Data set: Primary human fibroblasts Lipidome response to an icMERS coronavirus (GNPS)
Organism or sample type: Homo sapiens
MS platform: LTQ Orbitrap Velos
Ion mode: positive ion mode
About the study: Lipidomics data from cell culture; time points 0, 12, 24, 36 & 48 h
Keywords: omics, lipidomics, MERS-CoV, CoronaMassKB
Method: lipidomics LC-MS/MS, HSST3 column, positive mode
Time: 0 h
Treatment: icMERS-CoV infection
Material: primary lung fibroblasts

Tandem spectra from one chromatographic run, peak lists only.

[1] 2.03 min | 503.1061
1) 221.1122 157
2) 239.1077 50
3) 281.0431 999
4) 281.9380 61
5) 299.0384 60
6) 323.3117 69
7) 340.9992 81
8) 356.2620 47
9) 371.2927 61
10) 409.3206 47
11) 415.0147 334
12) 421.2393 104
13) 429.2690 47
14) 442.9380 156
15) 445.1852 91
16) 449.3081 59
17) 458.5604 64
18) 459.3065 112
19) 472.1281 58
20) 485.2093 570
21) 486.1922 171
22) 491.7103 95

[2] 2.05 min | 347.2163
1) 153.0814 44
2) 171.0991 51
3) 222.9396 54
4) 263.1792 68
5) 267.2921 48
6) 271.3156 70
7) 274.0909 61
8) 285.1497 138
9) 288.0930 98
10) 289.1059 165
11) 303.1658 51
12) 304.3148 47
13) 305.9305 49
14) 313.1731 438
15) 330.2896 336
16) 331.2652 999

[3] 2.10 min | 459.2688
1) 181.0323 70
2) 213.1624 81
3) 311.2684 119
4) 327.1050 122
5) 329.2192 112
6) 361.2637 123
7) 371.2791 176
8) 377.0546 97
9) 380.6982 99
10) 385.1265 133
11) 387.0287 76
12) 396.7037 88
13) 398.9465 262
14) 399.6851 111
15) 401.1840 182
16) 403.3163 912
17) 415.1229 79
18) 423.0032 179
19) 423.9801 100
20) 441.1799 999
21) 442.0896 821
22) 448.2979 78

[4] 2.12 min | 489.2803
1) 211.1115 110
2) 247.1143 123
3) 255.1672 98
4) 281.0306 107
5) 326.2678 143
6) 327.2960 317
7) 328.3461 589
8) 343.2130 133
9) 347.2110 132
10) 359.0998 136
11) 391.0180 109
12) 401.0541 395
13) 411.0823 107
14) 426.3435 145
15) 428.4829 102
16) 429.2315 373
17) 443.7336 122
18) 445.1452 261
19) 454.2275 144
20) 471.1652 999
21) 472.1318 417
22) 480.9546 244

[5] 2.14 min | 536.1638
1) 147.0652 40
2) 149.0444 544
3) 167.0549 133
4) 221.0835 116
5) 223.0627 101
6) 239.0941 65
7) 281.0502 681
8) 299.0607 999
9) 326.9642 62
10) 341.0165 90
11) 344.9753 205
12) 359.0271 158
13) 415.0350 492

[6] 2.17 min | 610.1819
1) 149.0444 173
2) 221.0835 270
3) 239.0939 150
4) 266.9980 48
5) 281.0501 142
6) 285.0085 258
7) 299.0606 201
8) 344.9753 48
9) 355.0687 999
10) 400.9831 118
11) 415.0346 99
12) 418.9937 68

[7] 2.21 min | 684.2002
1) 149.0444 273
2) 167.0547 67
3) 221.0835 342
4) 223.0626 58
5) 225.0420 292
6) 239.0940 193
7) 281.0498 108
8) 285.0085 203
9) 299.0606 136
10) 341.0164 571
11) 355.0687 615
12) 359.0271 999
13) 400.9829 108
14) 418.9938 63
15) 429.0871 352
16) 474.9994 60

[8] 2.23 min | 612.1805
1) 149.0442 688
2) 151.0413 120
3) 167.0548 177
4) 221.0835 639
5) 222.0834 191
6) 223.0796 217
7) 239.0938 320
8) 266.9981 148
9) 281.0500 278
10) 283.0470 190
11) 285.0085 774
12) 286.0081 380
13) 287.0055 745
14) 299.0608 395
15) 300.0616 194
16) 301.0579 258
17) 346.9724 130
18) 355.0682 667
19) 356.0688 364
20) 357.0659 999
21) 402.9809 306
22) 420.9917 215

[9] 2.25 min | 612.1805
1) 221.1231 42
2) 281.1409 50
3) 355.1291 501
4) 356.1184 304
5) 357.0891 999
6) 373.1015 54
7) 579.2198 73
8) 595.3649 52

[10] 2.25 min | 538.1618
1) 149.0445 877
2) 150.0433 113
3) 151.0412 252
4) 167.0551 239
5) 221.0839 150
6) 223.0637 148
7) 225.0589 80
8) 281.0503 614
9) 282.0507 316
10) 283.0476 723
11) 299.0607 936
12) 300.0616 390
13) 301.0581 999
14) 343.0150 130
15) 344.9751 130
16) 345.9750 89
17) 346.9727 294
18) 359.0274 101
19) 361.0251 223
20) 415.0342 132
21) 416.0356 162
22) 417.0336 922

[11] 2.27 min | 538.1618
1) 281.0530 103
2) 283.0229 121
3) 505.1597 397
4) 520.3007 93
5) 521.1751 999

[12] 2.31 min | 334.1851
1) 97.1061 239
2) 101.1159 599
3) 111.1429 163
4) 113.0435 208
5) 115.1386 243
6) 123.1255 139
7) 137.1249 110
8) 141.1651 302
9) 149.0686 221
10) 157.1172 89
11) 167.0909 136
12) 169.0887 220
13) 171.0734 372
14) 179.1953 82
15) 211.9832 101
16) 241.2247 84
17) 257.2965 112
18) 271.2278 140
19) 275.1378 108
20) 289.2840 144
21) 316.1786 521
22) 317.1328 999

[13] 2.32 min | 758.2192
1) 147.0655 64
2) 149.0444 651
3) 167.0549 147
4) 221.0834 393
5) 225.0421 308
6) 239.0941 219
7) 281.0501 694
8) 285.0084 128
9) 299.0606 999
10) 326.9643 62
11) 341.0160 405
12) 344.9756 203
13) 355.0684 487
14) 359.0271 697
15) 400.9879 47
16) 415.0352 579
17) 429.0869 150
18) 475.0003 60

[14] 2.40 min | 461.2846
1) 255.1673 59
2) 281.3514 56
3) 283.1597 58
4) 290.3374 41
5) 317.2771 43
6) 341.2357 48
7) 362.9784 114
8) 363.8662 74
9) 380.2046 44
10) 381.1801 42
11) 384.3479 55
12) 398.3102 102
13) 401.2091 54
14) 415.3078 154
15) 426.2829 73
16) 443.2828 638
17) 444.4003 999
18) 451.2134 57

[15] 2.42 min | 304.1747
1) 69.1022 46
2) 112.9947 63
3) 142.8463 49
4) 159.1080 129
5) 169.0386 79
6) 174.1120 41
7) 222.2561 176
8) 224.2564 168
9) 227.2043 44
10) 241.2120 64
11) 244.1228 85
12) 258.2393 161
13) 259.1927 111
14) 262.1535 77
15) 269.3145 223
16) 276.0702 63
17) 286.1900 395
18) 287.2833 999

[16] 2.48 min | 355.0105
1) 141.1418 57
2) 247.0978 77
3) 255.2175 53
4) 264.9785 68
5) 267.0966 122
6) 279.2332 126
7) 293.0487 284
8) 295.0594 413
9) 309.0575 999
10) 310.0736 41
11) 311.0937 176
12) 319.0585 77
13) 336.1807 188
14) 337.1068 762
15) 338.1512 90

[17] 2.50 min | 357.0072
1) 114.9984 70
2) 172.1024 40
3) 245.1470 174
4) 247.1495 76
5) 265.0904 72
6) 274.2386 69
7) 277.1630 46
8) 293.0631 44
9) 295.0523 135
10) 296.0637 62
11) 297.0114 235
12) 299.2469 42
13) 310.2074 88
14) 311.1190 657
15) 312.1476 100
16) 313.1411 112
17) 321.1946 95
18) 338.1314 213
19) 339.0840 999
20) 340.1289 265
21) 347.8601 137
22) 348.7669 461

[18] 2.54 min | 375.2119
1) 293.1426 49
2) 295.0392 49
3) 312.3000 41
4) 313.1774 41
5) 315.2166 40
6) 317.2905 55
7) 329.2869 103
8) 330.1413 49
9) 331.1869 92
10) 339.1928 102
11) 340.1556 46
12) 347.2096 77
13) 357.1734 999
14) 358.1132 420
15) 359.0894 51

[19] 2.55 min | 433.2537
1) 98.9840 999
2) 133.0854 113
3) 171.1121 135
4) 172.0960 64
5) 208.9524 216
6) 210.9495 270
7) 262.1752 118
8) 263.1586 83

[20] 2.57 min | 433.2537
1) 262.2520 92
2) 263.2375 59
3) 318.9876 56
4) 320.9622 336
5) 322.9505 282
6) 375.2827 83
7) 389.2285 53
8) 397.3316 86
9) 398.2155 52
10) 415.2712 584
11) 416.2754 999
12) 424.2632 70
13) 425.0372 84
14) 433.2513 69

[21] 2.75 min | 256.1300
1) 156.1380 127
2) 174.1484 999
3) 256.1304 240

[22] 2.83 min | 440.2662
1) 311.0923 101
2) 422.1629 179
3) 423.1942 999

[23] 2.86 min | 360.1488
1) 241.1025 41
2) 263.2520 47
3) 285.2026 42
4) 297.2275 68
5) 315.2032 136
6) 325.1801 999
7) 341.2675 69
8) 342.2536 348
9) 343.2388 450

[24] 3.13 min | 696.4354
1) 679.4941 999

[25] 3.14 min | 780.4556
1) 699.2642 45
2) 763.4386 999

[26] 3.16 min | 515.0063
1) 104.9920 343
2) 186.9946 999
3) 268.9975 516

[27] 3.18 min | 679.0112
1) 104.9919 105
2) 186.9947 423
3) 268.9975 999

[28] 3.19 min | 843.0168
1) 515.0609 287
2) 597.2139 73
3) 679.0229 999
4) 761.0955 443

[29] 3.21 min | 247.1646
1) 164.9012 999
2) 173.1345 662
3) 175.1504 77
4) 177.1112 162
5) 187.1006 69
6) 191.1345 315
7) 201.1019 53
8) 202.1515 64
9) 203.1544 368
10) 205.0409 63
11) 212.0675 58
12) 215.0222 72
13) 229.0856 497
14) 230.2162 41

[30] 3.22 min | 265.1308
1) 109.1449 48
2) 122.0467 494
3) 123.1441 65
4) 128.9875 529
5) 144.0925 294
6) 157.1500 49
7) 167.1512 62
8) 177.1216 48
9) 183.0196 154
10) 185.1708 76
11) 189.1198 57
12) 190.0598 48
13) 205.0713 94
14) 206.1737 60
15) 207.1506 203
16) 208.1562 48
17) 209.1607 219
18) 219.1725 94
19) 221.1317 999
20) 235.1949 60
21) 247.1694 390
22) 250.8795 68

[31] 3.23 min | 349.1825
1) 161.0187 42
2) 179.0616 42
3) 184.9732 336
4) 211.2198 61
5) 213.0160 44
6) 226.9953 373
7) 230.1371 66
8) 261.1531 116
9) 265.1610 61
10) 266.1539 62
11) 267.0004 999
12) 274.1913 71
13) 275.1682 50
14) 289.2336 217
15) 290.2757 73
16) 291.2536 143
17) 303.1543 63
18) 305.1783 54
19) 306.2537 51
20) 313.3583 56
21) 317.1808 60
22) 331.0852 524

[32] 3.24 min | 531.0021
1) 104.9921 93
2) 144.9842 161
3) 186.9948 243
4) 202.9680 52
5) 226.9872 999
6) 268.9977 230

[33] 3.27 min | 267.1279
1) 123.0310 96
2) 161.1319 49
3) 169.1102 118
4) 179.1160 402
5) 184.9997 472
6) 193.1318 54
7) 203.1993 59
8) 207.0919 46
9) 209.0677 999
10) 211.2205 61
11) 222.2204 65
12) 223.2018 328
13) 231.1240 42
14) 235.1695 64
15) 237.1344 60
16) 249.1504 605

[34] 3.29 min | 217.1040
1) 111.1340 134
2) 128.8957 46
3) 135.1021 49
4) 145.0501 46
5) 146.9842 42
6) 155.1740 274
7) 157.1222 260
8) 171.1494 42
9) 172.0530 77
10) 173.0643 136
11) 181.2180 42
12) 185.0765 52
13) 185.9933 117
14) 189.0991 72
15) 199.0574 999
16) 200.0051 355

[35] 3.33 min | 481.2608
1) 230.0013 175
2) 293.1978 173
3) 295.2018 201
4) 309.2257 189
5) 327.2840 166
6) 337.2364 188
7) 377.0817 181
8) 381.2581 231
9) 396.0037 188
10) 397.0834 361
11) 399.1502 217
12) 421.3878 352
13) 422.6868 178
14) 437.1486 516
15) 438.0797 522
16) 446.4407 174
17) 449.2357 487
18) 460.7036 187
19) 462.8661 635
20) 463.5462 999
21) 464.4511 757
22) 472.8018 572

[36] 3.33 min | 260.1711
1) 140.1709 105
2) 142.1279 42
3) 155.1458 100
4) 157.1651 61
5) 168.9885 107
6) 171.1097 67
7) 183.1685 211
8) 184.1039 46
9) 185.0573 83
10) 197.1877 311
11) 199.1586 110
12) 216.0165 41
13) 218.1408 42
14) 225.2032 248
15) 242.1775 761
16) 243.1066 999

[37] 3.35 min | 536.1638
1) 147.0651 48
2) 149.0444 546
3) 167.0549 140
4) 221.0834 124
5) 223.0629 104
6) 239.0941 68
7) 281.0502 710
8) 299.0607 999
9) 326.9646 65
10) 341.0164 110
11) 344.9750 218
12) 359.0273 152
13) 415.0350 498

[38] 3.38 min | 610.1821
1) 149.0443 166
2) 167.0549 43
3) 221.0835 237
4) 239.0939 149
5) 266.9978 43
6) 281.0501 137
7) 285.0085 245
8) 299.0605 192
9) 344.9754 41
10) 355.0687 999
11) 400.9831 111
12) 415.0349 104
13) 418.9934 57

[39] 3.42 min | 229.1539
1) 84.0902 43
2) 109.1333 49
3) 113.1031 45
4) 123.0995 92
5) 140.1413 352
6) 141.1866 65
7) 147.0704 85
8) 154.0614 52
9) 157.0984 41
10) 169.1357 268
11) 173.1843 253
12) 174.2153 58
13) 181.0634 50
14) 183.2140 328
15) 185.1892 718
16) 193.2402 169
17) 197.1683 140
18) 211.1108 999
19) 212.1920 185

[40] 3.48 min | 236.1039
1) 179.2136 41
2) 217.2299 49
3) 218.1116 167
4) 219.0604 999

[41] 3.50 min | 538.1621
1) 147.0653 79
2) 149.0444 902
3) 150.0430 104
4) 151.0411 232
5) 167.0550 198
6) 221.0838 122
7) 223.0640 125
8) 281.0503 579
9) 282.0508 235
10) 283.0473 646
11) 299.0608 856
12) 300.0613 363
13) 301.0579 999
14) 343.0146 118
15) 344.9749 104
16) 345.9752 90
17) 346.9730 307
18) 359.0283 78
19) 361.0248 237
20) 415.0350 106
21) 416.0368 125
22) 417.0332 781

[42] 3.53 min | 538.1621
1) 281.0089 76
2) 283.0409 112
3) 505.1715 346
4) 521.1125 999

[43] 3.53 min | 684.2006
1) 149.0443 290
2) 167.0549 48
3) 221.0835 373
4) 223.0629 63
5) 225.0423 288
6) 239.0941 212
7) 281.0502 105
8) 285.0085 191
9) 299.0607 186
10) 341.0163 580
11) 355.0687 610
12) 359.0270 999
13) 400.9831 96
14) 418.9926 79
15) 429.0874 370
16) 475.0013 67

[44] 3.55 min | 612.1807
1) 149.0443 229
2) 167.0546 71
3) 221.0835 293
4) 222.0832 72
5) 223.0797 112
6) 239.0942 155
7) 240.0941 59
8) 241.0917 68
9) 281.0496 105
10) 283.0467 85
11) 285.0084 265
12) 286.0083 104
13) 287.0050 183
14) 299.0604 165
15) 300.0605 60
16) 301.0576 143
17) 355.0684 617
18) 356.0687 400
19) 357.0659 999
20) 402.9801 147
21) 417.0321 105
22) 420.9908 69

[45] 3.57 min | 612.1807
1) 283.1364 48
2) 355.0539 507
3) 356.0409 391
4) 357.0704 999
5) 373.1309 51
6) 579.1550 105
7) 594.3842 102
8) 595.2492 120

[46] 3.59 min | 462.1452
1) 395.3931 71
2) 417.4234 45
3) 444.4497 223
4) 445.2198 999
5) 452.9648 68
6) 453.8743 253

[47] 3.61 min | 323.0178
1) 114.0819 162
2) 208.1218 70
3) 209.1367 999
4) 210.2220 214
5) 217.1408 71
6) 221.1851 66
7) 226.2358 139
8) 235.1758 46
9) 239.2561 158
10) 249.7679 45
11) 251.2735 60
12) 261.2133 84
13) 263.1636 83
14) 265.2259 73
15) 277.3181 51
16) 278.9868 96
17) 280.2208 156
18) 281.2281 55
19) 287.2221 46
20) 304.1867 257
21) 305.1642 716
22) 306.2023 168

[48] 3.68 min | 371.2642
1) 89.0409 123
2) 133.0199 283
3) 171.1092 999
4) 177.0546 309
5) 221.1171 105
6) 265.1205 122
7) 283.1680 156
8) 327.1613 145
9) 353.1872 108
10) 362.3588 227

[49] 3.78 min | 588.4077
1) 500.3297 77
2) 543.3199 161
3) 544.4075 63
4) 553.4313 215
5) 570.3372 236
6) 571.3452 999
7) 579.7278 72

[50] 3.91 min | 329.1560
1) 123.0106 112
2) 137.0241 317
3) 138.0681 50
4) 181.0602 179
5) 183.0706 310
6) 195.0858 174
7) 197.0543 293
8) 239.0750 53
9) 255.1089 999
10) 269.2249 41
11) 311.2018 75
12) 312.1439 52

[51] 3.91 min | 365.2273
1) 92.8946 159
2) 123.0799 258
3) 129.0830 177
4) 151.0720 999
5) 183.0981 467
6) 185.0404 270
7) 195.0989 426
8) 203.0520 606
9) 219.2737 163
10) 231.0900 209
11) 233.1497 436
12) 277.1754 275
13) 297.9924 193
14) 305.1708 351
15) 307.1134 275
16) 307.1516 512
17) 344.3709 198
18) 347.2303 379

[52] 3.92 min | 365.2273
1) 195.1925 73
2) 227.1892 81
3) 233.1924 72
4) 247.1866 61
5) 251.2151 48
6) 263.2488 45
7) 290.3209 46
8) 291.2021 69
9) 293.1859 49
10) 301.1743 57
11) 305.2380 275
12) 306.3096 78
13) 307.2278 223
14) 319.2484 103
15) 320.3859 51
16) 321.2529 92
17) 329.1916 99
18) 330.2656 60
19) 333.3080 106
20) 335.1512 51
21) 347.2705 999
22) 348.2190 234

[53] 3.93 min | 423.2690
1) 114.9702 530
2) 138.8260 573
3) 140.1426 965
4) 151.0715 994
5) 195.0995 877
6) 217.2135 654
7) 221.1159 693
8) 221.1465 710
9) 223.0921 841
10) 253.1779 999
11) 272.3238 682
12) 302.9662 678
13) 339.9506 669
14) 340.8445 590
15) 362.1822 605
16) 365.1772 569
17) 365.1887 590

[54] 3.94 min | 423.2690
1) 237.2030 59
2) 239.1962 60
3) 253.2480 146
4) 264.9865 50
5) 291.1051 54
6) 293.2421 75
7) 295.2301 129
8) 297.2858 52
9) 329.2003 158
10) 349.2755 83
11) 359.3134 48
12) 363.2225 189
13) 364.1232 64
14) 365.2817 142
15) 377.3474 72
16) 379.2885 95
17) 391.2627 257
18) 393.3542 72
19) 404.3995 135
20) 405.2761 999
21) 406.2219 202
22) 414.7799 906

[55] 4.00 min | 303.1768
1) 117.0300 51
2) 124.1121 68
3) 141.1365 74
4) 163.0725 119
5) 172.1675 59
6) 200.8770 46
7) 214.1204 48
8) 231.1299 112
9) 239.1267 75
10) 269.6998 54
11) 303.1757 999

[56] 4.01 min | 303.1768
1) 99.1187 89
2) 133.0930 56
3) 141.1835 56
4) 162.1273 73
5) 216.1336 49
6) 229.1675 74
7) 231.1738 81
8) 239.1827 64
9) 240.2319 59
10) 243.0902 59
11) 245.1653 125
12) 257.2753 85
13) 259.0714 52
14) 260.1894 50
15) 261.1797 41
16) 267.2715 154
17) 268.2086 75
18) 271.2393 999
19) 273.1886 111
20) 275.2338 44
21) 285.2560 639
22) 286.2245 293

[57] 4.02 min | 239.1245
1) 133.0518 76
2) 163.0963 999
3) 209.1395 215
4) 221.1386 112

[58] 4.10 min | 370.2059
1) 89.0402 60
2) 133.0699 84
3) 177.1210 183
4) 221.1332 70
5) 265.1871 250
6) 352.4338 42
7) 353.2293 999
8) 353.8444 52

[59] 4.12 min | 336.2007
1) 101.0765 109
2) 115.0433 322
3) 123.0239 414
4) 141.0682 63
5) 155.1469 68
6) 157.1269 69
7) 169.0208 146
8) 173.0843 97
9) 201.1294 184
10) 243.0363 103
11) 251.2317 88
12) 261.1475 165
13) 278.2326 49
14) 285.1857 49
15) 290.1001 54
16) 291.2015 218
17) 292.0748 56
18) 301.2506 469
19) 304.2321 56
20) 317.3044 47
21) 318.2454 576
22) 319.1433 999

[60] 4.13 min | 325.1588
1) 137.0469 108
2) 140.1353 116
3) 179.0485 104
4) 183.1147 129
5) 193.0649 636
6) 209.1023 86
7) 237.1673 243
8) 247.2106 192
9) 251.1410 394
10) 253.2335 78
11) 261.2018 147
12) 265.1831 337
13) 267.1760 380
14) 277.2585 186
15) 278.1719 89
16) 279.2461 75
17) 290.2732 234
18) 293.1529 801
19) 306.3060 185
20) 307.1772 999
21) 308.2142 185
22) 325.1621 722
